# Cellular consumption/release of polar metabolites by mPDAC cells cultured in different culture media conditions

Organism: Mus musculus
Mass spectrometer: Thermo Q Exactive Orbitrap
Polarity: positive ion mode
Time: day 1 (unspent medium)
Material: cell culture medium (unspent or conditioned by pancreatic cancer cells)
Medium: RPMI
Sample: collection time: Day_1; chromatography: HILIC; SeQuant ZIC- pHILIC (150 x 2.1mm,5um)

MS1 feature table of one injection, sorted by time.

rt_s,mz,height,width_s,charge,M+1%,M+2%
247,128.082,5.5e4,77,-,-,-
247,98.072,5.4e4,23,-,-,-
247,540.536,5.0e4,17,-,-,-
247,146.713,4.7e4,16,-,-,-
247,119.962,4.7e4,7,-,-,-
247,168.776,4.6e4,19,-,-,-
247,437.019,4.5e4,10,-,-,-
248,136.043,2.6e5,89,-,-,-
248,119.072,1.4e5,22,-,-,-
248,245.068,1.1e5,16,-,-,-
248,169.098,9.4e4,14,-,-,-
248,156.139,6.4e4,22,-,-,-
248,224.092,6.2e4,19,-,-,-
248,294.447,6.0e4,17,-,-,-
248,85.207,5.7e4,8,-,-,-
248,865.299,5.5e4,6,-,-,-
248,162.562,4.8e4,17,-,-,-
249,121.040,1.8e5,12,-,-,-
249,377.146,1.6e5,19,-,-,-
249,197.082,1.2e5,13,-,-,-
249,170.050,1.1e5,14,-,-,-
249,318.196,6.0e4,12,-,-,-
249,350.413,5.9e4,17,-,-,-
249,128.709,5.6e4,14,-,-,-
249,129.139,5.6e4,41,-,-,-
249,354.286,5.4e4,12,-,-,-
249,520.510,4.8e4,57,-,-,-
249,384.582,4.7e4,13,-,-,-
251,176.092,9.6e4,17,-,-,-
251,159.567,8.8e4,22,-,-,-
251,269.139,7.3e4,6,-,-,-
251,232.155,5.8e4,25,-,-,-
251,385.326,5.1e4,39,-,-,-
252,170.060,9.2e4,6,-,-,-
252,240.192,8.9e4,24,-,-,-
252,147.081,6.5e4,15,-,-,-
252,164.067,5.2e4,58,-,-,-
252,326.197,5.0e4,23,-,-,-
252,284.198,4.4e4,55,-,-,-
253,192.135,8.9e4,16,-,-,-
253,205.091,8.6e4,16,-,-,-
253,228.269,4.4e4,11,-,-,-
254,258.147,4.8e4,12,-,-,-
254,104.067,4.8e4,19,-,-,-
257,165.105,1.9e5,15,-,-,-
257,316.119,6.2e4,18,-,-,-
257,195.116,4.3e4,10,-,-,-
258,216.160,8.7e4,36,-,-,-
258,239.150,5.0e4,17,-,-,-
259,238.108,3.8e5,15,1,14,-
259,328.140,1.7e5,18,-,-,-
259,245.125,9.8e4,16,-,-,-
260,124.040,5.3e4,21,-,-,-
261,209.103,2.9e5,15,-,-,-
261,247.124,7.3e4,13,-,-,-
263,226.129,3.1e5,15,1,8,-
263,146.082,1.6e5,36,-,-,-
263,77.070,9.9e4,12,-,-,-
264,401.248,4.4e4,48,-,-,-
265,168.150,7.4e4,68,-,-,-
266,231.085,5.9e4,15,-,-,-
268,130.065,6.1e4,16,-,-,-
269,219.135,2.0e5,16,-,-,-
269,283.111,1.1e5,18,-,-,-
269,237.137,1.0e5,17,-,-,-
269,386.101,6.5e4,16,-,-,-
269,145.067,4.7e4,19,-,-,-
270,278.138,4.7e5,17,-,-,-
270,387.097,2.3e5,17,-,-,-
270,281.202,1.0e5,25,-,-,-
270,159.571,5.2e4,18,-,-,-
270,205.074,5.2e4,16,-,-,-
270,74.060,4.5e4,47,-,-,-
271,328.131,1.2e5,17,-,-,-
271,268.105,1.1e5,16,-,-,-
271,70.780,7.8e4,15,-,-,-
272,282.127,6.0e5,17,-,-,-
272,206.082,1.0e5,16,-,-,-
272,163.098,9.0e4,13,-,-,-
272,281.116,7.8e4,15,-,-,-
272,198.135,5.1e4,19,-,-,-
272,274.108,4.9e4,21,-,-,-
272,138.067,4.6e4,30,-,-,-
272,145.061,4.4e4,15,-,-,-
274,181.109,6.7e5,16,-,-,-
274,323.176,9.8e4,17,-,-,-
274,402.127,9.5e4,23,-,-,-
274,177.124,8.9e4,17,-,-,-
274,281.123,6.1e4,13,-,-,-
280,172.097,1.4e5,29,-,-,-
280,146.093,4.5e4,70,-,-,-
281,178.108,1.5e5,18,-,-,-
281,224.092,1.3e5,17,-,-,-
281,183.116,7.2e4,15,-,-,-
282,250.140,1.2e5,16,-,-,-
282,268.151,4.6e4,19,-,-,-
283,268.143,1.2e5,15,-,-,-
285,166.090,3.3e5,12,-,-,-
285,276.145,1.8e5,25,-,-,-
285,282.166,1.4e5,15,-,-,-
287,324.126,1.8e5,19,-,-,-
287,104.074,5.2e4,22,-,-,-
288,141.073,1.4e5,8,-,-,-
288,141.094,4.8e4,8,-,-,-
289,115.087,6.5e4,22,-,-,-
291,182.106,1.4e5,13,-,-,-
291,327.125,1.1e5,18,-,-,-
291,142.086,8.4e4,17,-,-,-
291,288.124,8.2e4,19,-,-,-
292,142.076,3.0e5,15,-,-,-
292,162.105,1.3e5,16,-,-,-
292,164.121,9.8e4,16,-,-,-
292,119.100,6.2e4,12,-,-,-
292,173.118,4.9e4,17,-,-,-
293,136.062,3.8e5,16,-,-,-
293,326.127,5.1e4,13,-,-,-
294,141.084,1.2e5,13,-,-,-
295,141.073,1.6e5,12,-,-,-
295,196.066,4.5e4,16,-,-,-
297,206.123,2.3e5,18,-,-,-
298,210.134,2.1e5,19,-,-,-
298,258.171,1.0e5,16,-,-,-
298,225.197,4.8e4,22,-,-,-
298,210.113,4.4e4,51,-,-,-
299,120.104,3.3e5,7,-,-,-
299,156.139,9.2e4,22,-,-,-
299,134.027,8.7e4,12,-,-,-
299,111.056,7.3e4,74,-,-,-
300,137.038,5.7e4,12,-,-,-
301,144.928,5.6e4,23,-,-,-
301,244.141,5.5e4,18,-,-,-
301,187.108,5.0e4,56,-,-,-
303,117.080,2.6e5,12,-,-,-
303,144.066,9.0e4,22,-,-,-
303,180.106,5.1e4,11,-,-,-
303,213.114,4.5e4,58,-,-,-
303,226.149,4.4e4,12,-,-,-
304,309.152,1.2e5,16,-,-,-
304,135.067,1.1e5,13,-,-,-
304,335.077,6.4e4,6,-,-,-
304,217.119,6.1e4,20,-,-,-
304,165.105,6.0e4,31,-,-,-
304,136.097,5.4e4,53,-,-,-
304,237.124,5.0e4,50,-,-,-
305,128.954,3.0e5,112,-,-,-
305,522.873,6.2e4,36,-,-,-
305,344.228,5.9e4,23,-,-,-
305,310.238,5.7e4,51,-,-,-
305,386.327,5.0e4,30,-,-,-
305,90.055,4.9e4,39,-,-,-
306,117.072,1.8e5,7,-,-,-
306,117.078,1.5e5,13,-,-,-
306,117.099,1.5e5,7,-,-,-
306,117.069,1.1e5,12,-,-,-
306,182.112,7.3e4,17,-,-,-
306,246.115,6.8e4,18,-,-,-
306,180.094,5.8e4,16,-,-,-
307,117.097,2.3e5,7,-,-,-
307,117.070,1.7e5,7,-,-,-
307,117.101,1.4e5,7,-,-,-
307,328.173,9.5e4,24,-,-,-
307,356.221,6.9e4,13,-,-,-
307,157.074,6.3e4,13,-,-,-
307,159.510,5.7e4,12,-,-,-
307,340.882,5.6e4,10,-,-,-
309,146.118,3.9e5,18,-,-,-
309,116.079,3.7e5,14,-,-,-
309,89.090,3.5e5,8,-,-,-
309,172.093,8.9e4,20,-,-,-
309,234.160,7.9e4,10,-,-,-
309,86.097,7.2e4,51,-,-,-
309,865.305,6.1e4,16,-,-,-
309,330.203,5.8e4,31,-,-,-
309,133.064,5.4e4,29,-,-,-
309,140.119,5.2e4,46,-,-,-
309,232.156,4.7e4,12,-,-,-
310,242.100,6.6e5,19,1,14,-
310,183.116,6.2e5,16,-,-,-
310,251.131,3.6e5,19,-,-,-
310,158.112,2.1e5,14,-,-,-
310,336.196,1.8e5,13,-,-,-
310,230.145,1.0e5,7,-,-,-
310,245.150,7.3e4,41,-,-,-
310,502.405,6.5e4,8,-,-,-
310,193.127,6.1e4,12,-,-,-
310,291.134,5.8e4,16,-,-,-
310,512.505,5.6e4,24,-,-,-
310,261.160,5.1e4,36,-,-,-
311,454.420,2.9e5,14,1,32,-
311,228.145,2.5e5,18,-,-,-
311,184.097,1.2e5,31,-,-,-
311,444.218,9.6e4,10,-,-,-
311,324.092,8.7e4,16,-,-,-
311,175.099,5.9e4,6,-,-,-
311,531.291,5.7e4,8,-,-,-
311,249.135,4.7e4,8,-,-,-
311,174.186,4.5e4,18,-,-,-
311,190.958,4.3e4,47,-,-,-
312,117.081,5.6e5,14,-,-,-
312,228.173,4.0e5,18,-,-,-
312,139.067,3.5e5,17,-,-,-
312,355.217,3.5e5,14,-,-,-
312,202.108,2.8e5,19,-,-,-
312,211.138,1.3e5,18,-,-,-
312,345.227,1.1e5,11,-,-,-
312,424.123,1.0e5,7,-,-,-
312,218.139,9.1e4,14,-,-,-
312,117.052,8.6e4,14,-,-,-
312,164.137,6.7e4,20,-,-,-
312,865.329,6.2e4,18,-,-,-
312,275.278,5.4e4,6,-,-,-
313,152.071,2.2e5,22,-,-,-
313,292.119,8.9e4,16,-,-,-
313,117.104,7.8e4,8,-,-,-
313,167.101,5.8e4,23,-,-,-
313,264.124,5.5e4,18,-,-,-
316,361.174,3.3e5,13,-,-,-
316,482.406,1.2e5,60,-,-,-
316,117.074,1.2e5,17,-,-,-
316,210.113,5.4e4,10,-,-,-
317,350.122,1.3e5,18,-,-,-
317,237.088,1.3e5,13,-,-,-
317,108.068,7.0e4,111,-,-,-
317,222.113,6.7e4,45,-,-,-
317,244.119,6.5e4,45,-,-,-
317,142.087,6.0e4,28,-,-,-
317,141.066,6.0e4,10,-,-,-
317,103.087,5.8e4,23,-,-,-
318,134.060,1.1e5,22,-,-,-
318,253.196,6.4e4,12,-,-,-
318,208.108,6.0e4,16,-,-,-
318,132.066,5.8e4,14,-,-,-
319,135.123,1.2e5,18,-,-,-
319,188.129,7.6e4,34,-,-,-
319,114.092,6.7e4,66,-,-,-
319,206.131,5.1e4,12,-,-,-
321,153.142,3.1e5,13,-,-,-
321,166.072,1.8e5,10,-,-,-
321,316.119,1.0e5,24,-,-,-
321,332.150,7.9e4,28,-,-,-
321,163.076,6.9e4,6,-,-,-
321,141.103,5.2e4,23,-,-,-
321,132.053,4.9e4,6,-,-,-
322,198.088,4.3e5,17,-,-,-
322,267.078,3.1e5,12,-,-,-
322,348.159,1.6e5,14,-,-,-
322,149.024,1.0e5,32,-,-,-
322,662.513,1.0e5,31,-,-,-
322,201.088,9.0e4,25,-,-,-
322,828.734,7.8e4,13,-,-,-
322,130.061,6.6e4,60,-,-,-
322,216.124,5.5e4,13,-,-,-
322,74.237,4.9e4,11,-,-,-
323,118.065,3.4e5,7,-,-,-
323,166.074,2.7e5,12,-,-,-
323,310.311,1.9e5,180,-,-,-
323,166.111,1.7e5,16,-,-,-
323,210.088,1.1e5,32,-,-,-
323,107.049,9.7e4,18,-,-,-
323,199.170,9.7e4,48,-,-,-
323,159.512,9.1e4,7,-,-,-
323,184.109,8.4e4,23,-,-,-
323,523.457,8.1e4,35,-,-,-
323,264.160,7.9e4,32,-,-,-
323,352.322,7.4e4,77,-,-,-
323,238.200,7.2e4,48,-,-,-
323,264.963,6.8e4,38,-,-,-
323,184.731,6.4e4,28,-,-,-
323,444.896,6.3e4,24,-,-,-
323,437.020,5.8e4,16,-,-,-
323,312.402,5.2e4,28,-,-,-
323,164.067,5.2e4,14,-,-,-
324,77.039,1.9e5,10,-,-,-
324,204.124,1.5e5,24,-,-,-
324,250.043,1.4e5,22,-,-,-
324,168.069,1.3e5,5,-,-,-
324,172.076,1.2e5,18,-,-,-
324,168.776,7.7e4,24,-,-,-
324,681.483,7.3e4,12,-,-,-
324,149.337,7.1e4,43,-,-,-
324,167.069,6.8e4,12,-,-,-
324,146.713,6.5e4,18,-,-,-
324,142.123,6.5e4,31,-,-,-
324,192.139,6.1e4,11,-,-,-
324,130.864,5.3e4,19,-,-,-
324,96.145,5.0e4,14,-,-,-
325,131.091,3.0e5,14,-,-,-
325,166.069,2.9e5,13,-,-,-
325,315.159,1.1e5,13,-,-,-
325,662.500,1.0e5,26,-,-,-
325,753.789,9.5e4,26,-,-,-
325,424.000,9.0e4,22,-,-,-
325,279.160,8.8e4,44,-,-,-
325,228.089,7.7e4,16,-,-,-
325,523.470,7.3e4,28,-,-,-
325,388.343,7.0e4,13,-,-,-
325,238.156,5.8e4,28,-,-,-
325,384.580,5.5e4,18,-,-,-
325,72.699,5.4e4,14,-,-,-
327,131.050,5.9e5,17,-,-,-
327,128.108,4.8e5,18,-,-,-
327,144.081,3.9e5,8,-,-,-
327,103.054,3.8e5,14,-,-,-
327,158.118,1.8e5,17,-,-,-
327,137.083,1.8e5,14,-,-,-
327,159.566,1.8e5,8,-,-,-
327,91.054,1.7e5,8,-,-,-
327,335.079,1.2e5,8,-,-,-
327,865.319,1.1e5,19,-,-,-
327,104.062,1.0e5,14,-,-,-
327,161.108,9.8e4,14,-,-,-
327,159.509,9.7e4,23,-,-,-
327,570.458,8.0e4,31,-,-,-
327,188.444,7.9e4,22,-,-,-
327,192.272,7.9e4,32,-,-,-
327,468.390,7.6e4,47,-,-,-
327,469.806,7.5e4,8,-,-,-
327,211.764,7.3e4,24,-,-,-
327,638.343,7.2e4,12,-,-,-
327,119.329,7.2e4,23,-,-,-
327,116.022,7.1e4,12,-,-,-
327,245.197,6.7e4,5,-,-,-
327,354.189,6.4e4,14,-,-,-
327,74.243,6.1e4,12,-,-,-
327,162.562,6.0e4,30,-,-,-
327,152.945,5.9e4,23,-,-,-
327,506.437,5.8e4,29,-,-,-
327,86.420,5.7e4,14,-,-,-
327,81.562,5.3e4,13,-,-,-
327,98.832,5.2e4,10,-,-,-
327,107.608,5.1e4,25,-,-,-
327,85.231,5.0e4,12,-,-,-
327,79.115,4.9e4,34,-,-,-
327,152.033,4.4e4,20,-,-,-
328,149.060,5.7e5,16,-,-,-
328,118.065,4.4e5,10,-,-,-
328,210.051,4.3e5,17,-,-,-
328,377.175,4.0e5,10,1,20,-
328,244.064,2.1e5,16,-,-,-
328,638.268,1.5e5,23,-,-,-
328,331.166,1.0e5,11,-,-,-
328,159.626,1.0e5,16,-,-,-
328,487.990,8.4e4,16,-,-,-
328,174.149,7.8e4,55,-,-,-
328,97.533,6.8e4,31,-,-,-
328,98.002,6.7e4,23,-,-,-
328,340.923,6.5e4,13,-,-,-
328,179.951,6.4e4,11,-,-,-
328,395.818,6.3e4,12,-,-,-
328,320.608,6.0e4,22,-,-,-
328,98.852,5.8e4,12,-,-,-
328,108.151,5.4e4,41,-,-,-
328,94.785,5.4e4,49,-,-,-
328,121.900,5.3e4,24,-,-,-
328,90.042,5.3e4,10,-,-,-
328,85.229,5.0e4,14,-,-,-
328,75.486,4.9e4,17,-,-,-
328,78.099,4.8e4,11,-,-,-
328,86.032,4.7e4,11,-,-,-
328,106.000,4.7e4,11,-,-,-
329,404.219,6.2e5,17,1,38,-
329,503.422,2.2e5,18,1,39,-
329,277.167,2.2e5,19,-,-,-
329,255.207,2.1e5,19,-,-,-
329,214.100,1.4e5,13,-,-,-
329,220.133,1.1e5,41,-,-,-
329,158.082,1.1e5,67,-,-,-
329,459.286,1.1e5,14,-,-,-
329,171.077,1.1e5,19,-,-,-
329,79.054,1.0e5,11,-,-,-
329,135.076,1.0e5,17,-,-,-
329,586.850,9.9e4,10,-,-,-
329,251.077,9.7e4,13,-,-,-
329,424.008,9.6e4,44,-,-,-
329,176.092,9.4e4,41,-,-,-
329,668.313,9.3e4,10,-,-,-
329,753.778,8.3e4,20,-,-,-
329,116.015,7.9e4,11,-,-,-
329,148.076,7.7e4,18,-,-,-
329,344.228,7.7e4,31,-,-,-
329,170.118,7.6e4,37,-,-,-
329,283.166,6.8e4,70,-,-,-
329,216.143,6.5e4,11,-,-,-
329,256.782,6.3e4,52,-,-,-
329,136.105,6.3e4,37,-,-,-
329,211.170,6.0e4,24,-,-,-
329,104.427,6.0e4,24,-,-,-
329,271.362,5.9e4,23,-,-,-
329,98.819,5.9e4,11,-,-,-
329,125.920,5.3e4,11,-,-,-
329,85.261,5.2e4,26,-,-,-
329,93.455,4.7e4,19,-,-,-
330,144.081,3.6e5,5,-,-,-
330,166.071,2.9e5,6,-,-,-
330,166.114,2.0e5,8,-,-,-
330,237.137,1.7e5,16,-,-,-
330,174.113,1.5e5,18,-,-,-
330,336.327,1.4e5,105,-,-,-
330,120.077,1.2e5,16,-,-,-
330,206.102,9.4e4,8,-,-,-
